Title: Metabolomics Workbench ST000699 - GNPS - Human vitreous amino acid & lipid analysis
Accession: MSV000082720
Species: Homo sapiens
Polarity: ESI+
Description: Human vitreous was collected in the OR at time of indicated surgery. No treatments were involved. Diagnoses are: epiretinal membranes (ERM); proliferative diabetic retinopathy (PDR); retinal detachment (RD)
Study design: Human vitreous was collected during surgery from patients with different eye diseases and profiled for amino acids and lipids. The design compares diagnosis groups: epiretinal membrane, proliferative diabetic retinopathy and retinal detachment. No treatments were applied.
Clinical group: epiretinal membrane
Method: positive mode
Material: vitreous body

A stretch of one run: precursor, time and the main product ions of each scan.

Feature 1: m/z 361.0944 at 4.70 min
361.099;100
240.987;41
223.055;14
205.044;13
198.960;10
279.110;8
163.076;8
258.996;8
164.076;7
215.142;7
241.063;7
344.148;6
301.041;5
105.031;5
275.014;5
305.030;5
277.009;4
257.006;4

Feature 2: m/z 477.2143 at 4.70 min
417.158;100
335.177;54
361.096;36
279.114;26
271.205;21
223.052;17
305.034;15
215.142;11
243.173;5
213.164;3
147.117;3
241.063;3
159.079;3
477.213;3
193.040;2
57.073;2
205.041;2

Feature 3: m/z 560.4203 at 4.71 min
560.417;100
88.113;33
441.332;31
371.250;10
355.278;5
441.538;4
525.359;3
441.355;2
383.333;2
170.127;2
155.140;1
525.389;1

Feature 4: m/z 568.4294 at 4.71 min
568.427;100
512.180;12
476.372;12
512.206;10
338.258;6
223.049;6
223.145;5
337.184;5
209.137;5
133.099;5
142.071;4
217.163;4
197.128;4
123.116;4
157.105;3
145.102;3
476.338;3
456.138;3

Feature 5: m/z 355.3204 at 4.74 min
338.342;100
321.322;16
337.310;15
57.075;7
127.113;7
303.300;7
155.142;6
71.088;6
109.100;5
135.117;4
177.160;3
97.108;3
95.094;3
69.071;3
111.115;2
81.072;2
247.242;2
123.122;2

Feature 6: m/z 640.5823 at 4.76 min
623.314;100
567.253;33
511.191;31
510.189;19
566.250;10
455.129;8
454.126;7
622.313;6
336.181;6
337.184;4
280.118;4
223.052;4
279.115;4
509.184;4
335.177;3
272.210;3
224.056;3
281.121;3

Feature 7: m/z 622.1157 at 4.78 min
509.184;100
510.188;93
566.252;65
565.247;45
223.052;38
453.122;36
279.114;24
335.178;22
454.126;22
271.205;17
280.119;12
336.179;12
397.060;10
224.055;9
433.153;9
272.209;9
215.143;8
434.160;5

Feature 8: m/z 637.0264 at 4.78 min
621.308;100
509.188;22
565.251;20
453.118;10
622.338;6
335.179;5
271.202;4
621.350;3
619.275;3

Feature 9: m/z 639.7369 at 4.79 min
622.312;100
566.250;47
510.187;41
509.185;24
454.126;15
336.181;13
565.249;12
453.123;11
335.178;10
279.115;9
223.052;8
280.119;8
272.210;8
623.947;7
621.311;6
271.206;6
224.056;5
624.141;5

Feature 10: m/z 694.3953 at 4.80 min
694.401;100
579.536;33
621.306;16
74.098;11
453.118;1
407.251;1

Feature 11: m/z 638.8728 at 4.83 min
621.308;100
509.185;59
565.248;40
453.123;18
335.178;11
223.052;11
279.115;10
271.206;7
622.315;6
397.060;4
215.143;3
433.154;2

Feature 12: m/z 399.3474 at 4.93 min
338.968;100
327.289;78
299.162;58
256.966;39
199.073;35
356.976;22
382.376;21
381.311;12
274.977;6
101.097;6
214.949;5
98.977;4
57.073;3

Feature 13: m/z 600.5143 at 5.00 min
600.513;100
439.388;62
439.370;50
411.342;34
327.248;32
383.316;22
102.129;20
411.356;11
355.275;8
327.266;8
127.111;8

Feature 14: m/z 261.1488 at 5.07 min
98.977;100
159.028;36
160.000;31
141.005;25
140.003;24
99.980;22
158.995;21
201.029;18
160.036;16
201.046;13
177.004;12
201.070;9
177.040;9
178.016;6
178.042;5
116.984;5
141.044;5
200.019;4

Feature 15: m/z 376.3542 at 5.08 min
376.354;100
256.965;16
341.306;15
341.227;13
359.320;12
315.993;4
201.145;4
267.266;3
341.248;2
359.256;2
179.063;2
257.965;2
255.958;2
359.298;1
274.959;1
273.977;1
98.976;1
127.108;1

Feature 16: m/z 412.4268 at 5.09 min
59.062;100
412.425;95
395.385;58
395.296;12
395.368;10
354.361;8
377.383;8
395.318;7
88.109;7
395.266;5
137.136;5
352.356;5
197.147;5
88.115;3
151.036;3
325.290;3
59.089;3
169.153;2

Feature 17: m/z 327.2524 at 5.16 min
327.254;100
175.011;35
215.025;31
57.072;25
152.063;19
127.112;17
153.073;14
251.043;13
251.008;10
251.053;10
100.114;9
137.023;5
55.060;5
73.033;4
204.936;3
59.066;2

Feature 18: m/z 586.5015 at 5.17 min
88.114;100
425.353;37
413.258;36
569.426;26
425.388;18
59.062;9
425.332;9
415.261;9
397.288;9

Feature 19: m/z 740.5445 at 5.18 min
740.540;100
350.340;27
88.114;15
414.265;3

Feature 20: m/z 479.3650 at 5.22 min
88.113;100
367.282;44
89.116;26
413.262;2
358.945;2
462.290;2

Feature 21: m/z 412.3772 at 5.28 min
412.377;100
395.398;14
156.141;11
297.292;8
297.278;4
88.118;2
59.065;1

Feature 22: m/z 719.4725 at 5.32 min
219.174;100
702.454;53
702.490;37
496.290;13
719.463;9
128.953;7

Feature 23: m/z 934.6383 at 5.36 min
934.639;100
749.420;18
527.293;11
693.361;10
637.302;9
544.453;9
731.417;8
581.234;8
805.481;7
471.237;5
898.479;5
415.176;4
675.374;3
861.547;3
619.295;2
583.370;2
787.487;2
675.347;2

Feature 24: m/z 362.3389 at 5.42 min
327.254;100
201.148;60
362.338;20
345.262;15
327.213;12
57.073;11
127.112;9
172.945;3
241.990;3

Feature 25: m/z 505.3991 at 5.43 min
505.405;100
59.064;44
470.330;15
470.375;15
445.003;15
432.262;4
408.339;3

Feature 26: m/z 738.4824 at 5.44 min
738.487;100
88.113;10
322.216;2
297.271;2
88.123;1
348.319;1

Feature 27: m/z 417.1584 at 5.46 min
361.093;100
283.081;89
147.115;64
215.142;19

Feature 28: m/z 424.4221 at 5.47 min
407.372;100
59.064;99
239.146;82
303.962;31
407.330;27
407.339;27
133.088;5
59.089;3

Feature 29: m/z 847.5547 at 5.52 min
847.556;100
770.510;41
552.339;23
830.519;22
219.175;17
830.571;12
830.541;10
606.286;8
774.464;5
574.259;3
552.365;3
630.332;3
468.206;3
205.165;3
718.408;3
580.335;3
163.113;2
770.459;2

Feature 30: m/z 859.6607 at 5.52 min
859.657;100
469.330;26
413.267;20
184.072;7
856.921;1
856.967;1
301.140;1

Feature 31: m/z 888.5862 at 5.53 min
888.582;100
59.065;3
828.501;3
88.116;1
835.515;1
817.609;1

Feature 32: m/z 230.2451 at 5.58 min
230.247;100
58.070;15
213.109;12
195.143;6

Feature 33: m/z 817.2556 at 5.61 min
817.260;100
219.176;21
59.062;12
800.509;6
744.481;5
233.186;4
220.181;4
800.537;3
179.112;3
582.359;3
179.100;2
345.177;2
364.192;1
363.182;1
234.199;1

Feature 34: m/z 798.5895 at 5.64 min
391.283;100
149.022;20
279.160;11
798.587;8
167.034;7
261.145;4
113.134;3

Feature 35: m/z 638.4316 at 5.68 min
638.431;100
621.308;84
88.113;25
509.182;20
565.250;16
453.121;5
335.178;4
223.051;3
279.118;3
271.208;2

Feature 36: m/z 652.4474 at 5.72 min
635.360;100
652.441;56
102.129;17
429.190;6
225.083;4
261.109;4

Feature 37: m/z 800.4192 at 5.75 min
219.175;100
783.493;47
392.290;40
391.276;38
783.523;30
149.025;20
436.336;10
393.296;9
393.278;5

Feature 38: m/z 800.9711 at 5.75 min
219.175;100
784.522;20
728.458;4
203.144;3
783.529;3

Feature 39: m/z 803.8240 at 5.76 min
219.175;100
220.178;84
786.531;37
221.181;24
730.469;5
413.267;3
800.973;2

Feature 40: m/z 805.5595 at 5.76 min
805.559;100
220.178;35
219.174;28
221.181;21
788.539;12
222.185;6
413.262;2
414.267;2
787.527;1
802.974;1
223.187;1
788.584;1
204.144;1
415.266;1
219.219;1
732.465;1
203.140;1

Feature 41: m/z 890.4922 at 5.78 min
613.520;100
610.322;50
828.484;45
808.509;20
890.489;18
873.546;16
846.449;14
327.291;9
873.440;6
807.529;6
806.501;3
863.469;3

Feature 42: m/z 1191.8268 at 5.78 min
801.550;100
219.174;19
784.521;11
1191.832;6

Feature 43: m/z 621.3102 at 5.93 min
621.308;100
565.249;22
509.197;19
509.176;18
565.216;7
526.216;7
279.111;6
576.892;6
526.258;6
496.956;6
413.265;5
335.178;3
230.252;3
453.130;3
397.058;2
271.200;2
433.161;1
241.067;1

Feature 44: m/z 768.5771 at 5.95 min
768.567;100
88.114;15
579.531;8
531.316;4
184.073;1
267.260;1

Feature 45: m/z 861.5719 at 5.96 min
861.568;100
552.345;34
770.497;21
219.175;18
770.526;16
526.255;4
798.526;4
362.169;4
676.353;3
413.267;3
163.112;3
205.160;3
265.198;3
799.304;2
344.176;2
203.138;2

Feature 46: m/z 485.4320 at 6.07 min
485.432;100
59.064;26
450.440;8
59.076;4
425.048;3
298.983;2

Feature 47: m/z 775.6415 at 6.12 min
717.589;100
184.073;25
775.642;12

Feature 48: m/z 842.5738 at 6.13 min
842.574;100
784.572;52
783.572;6
680.488;5
739.575;5
59.063;5
739.547;4
737.044;3
811.569;3
782.498;3
782.541;3
759.561;3
184.077;2
759.053;2
736.561;2
104.108;2

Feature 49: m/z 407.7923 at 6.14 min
378.275;100
369.268;59
264.273;28
162.951;26
378.767;23
387.276;11
184.070;4

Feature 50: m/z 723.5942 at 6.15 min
723.594;100
664.519;25
540.527;11
516.508;2
534.537;2
510.517;1

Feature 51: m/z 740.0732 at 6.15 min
680.496;100
556.504;74
681.500;10
740.073;6
557.510;6
516.509;3
146.981;2

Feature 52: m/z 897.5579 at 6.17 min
837.538;100
897.555;95
739.568;26
734.432;14
304.023;9
680.500;8
815.574;4
778.458;4
782.586;3
837.611;3
556.506;3
815.548;2

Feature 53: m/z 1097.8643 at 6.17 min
739.569;100
1097.862;58
680.499;11
556.501;3

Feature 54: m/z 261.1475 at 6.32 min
98.974;100
160.037;63
158.994;59
141.008;48
99.979;38
139.998;30
159.995;23
177.001;10
159.031;9

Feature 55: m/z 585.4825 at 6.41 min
585.475;100
59.062;40
413.261;18
455.085;8

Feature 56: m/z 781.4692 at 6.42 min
781.469;100
579.545;13
764.537;9
579.532;3
59.063;3
59.070;3
773.557;1
601.521;1
580.527;1
455.137;1
194.998;1

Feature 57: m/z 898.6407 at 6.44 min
898.638;100
59.063;3
59.071;1

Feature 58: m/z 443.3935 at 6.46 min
59.062;100
443.397;86
339.002;56
357.014;46
426.403;27
198.956;25
59.077;23
275.010;22
426.264;21
296.950;16
408.257;15
236.936;12
124.120;11
123.128;11
214.948;11
426.346;10
426.366;10
141.127;9

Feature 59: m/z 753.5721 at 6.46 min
753.583;100
694.515;24
570.519;13
581.539;11
580.536;2
579.529;1
695.513;1

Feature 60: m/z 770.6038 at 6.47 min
581.539;100
580.535;22
579.533;16
753.552;10

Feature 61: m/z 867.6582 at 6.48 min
809.585;100
867.669;58
581.548;16
831.501;13
413.273;8
786.322;8
807.473;6
719.440;6
807.523;6
756.566;5
477.371;4
477.476;4
807.385;3
764.549;3
102.127;3
580.529;3
116.143;2

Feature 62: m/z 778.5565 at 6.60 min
579.538;100
778.564;71
718.556;14
761.631;7
637.947;4
743.631;2

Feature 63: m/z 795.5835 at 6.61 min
579.532;100
778.546;22
184.071;20
793.092;3
782.559;3
700.254;2

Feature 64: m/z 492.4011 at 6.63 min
102.127;100
363.170;24
492.404;23
475.294;20
419.236;12
307.109;8
251.046;5
149.018;4
436.237;3
369.014;3
363.200;3

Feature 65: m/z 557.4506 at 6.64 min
557.452;100
59.063;82
167.079;8
167.087;6

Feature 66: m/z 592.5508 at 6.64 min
592.551;100
239.150;29
177.108;2
133.082;2
177.126;1

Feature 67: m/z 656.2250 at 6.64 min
656.218;100
237.080;61
607.180;14
591.351;7
309.056;5

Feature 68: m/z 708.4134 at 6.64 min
708.418;100
667.231;32
88.113;22
579.533;22
691.391;2

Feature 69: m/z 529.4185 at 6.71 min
529.421;100
59.062;76
413.261;35
139.123;35
323.209;14
417.220;13
473.302;13
367.209;11
368.293;8
228.202;8
320.923;8

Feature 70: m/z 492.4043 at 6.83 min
102.128;100
492.402;43
475.293;15
419.232;8
363.174;8
307.115;6
475.325;4
60.088;4
474.472;3
325.214;3
307.103;2

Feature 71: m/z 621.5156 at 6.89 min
556.294;100
509.185;85
565.258;56
565.214;45
453.125;40
59.065;34
231.121;29
230.195;29
230.250;21
271.205;16
57.069;14
279.117;8
223.045;7

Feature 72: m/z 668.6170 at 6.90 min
668.617;100
311.292;14
283.262;12
608.399;3
666.457;1

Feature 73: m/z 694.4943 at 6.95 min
579.533;100
694.490;85
88.112;11
311.293;6
309.278;5

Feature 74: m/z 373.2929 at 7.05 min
271.940;100
356.117;42
289.957;19
355.274;15
263.233;13
59.063;12
312.964;11
229.179;11
98.974;8
355.295;7
57.070;7
289.937;5
81.075;5
149.071;5
270.912;4
121.104;3
95.088;3
137.090;3
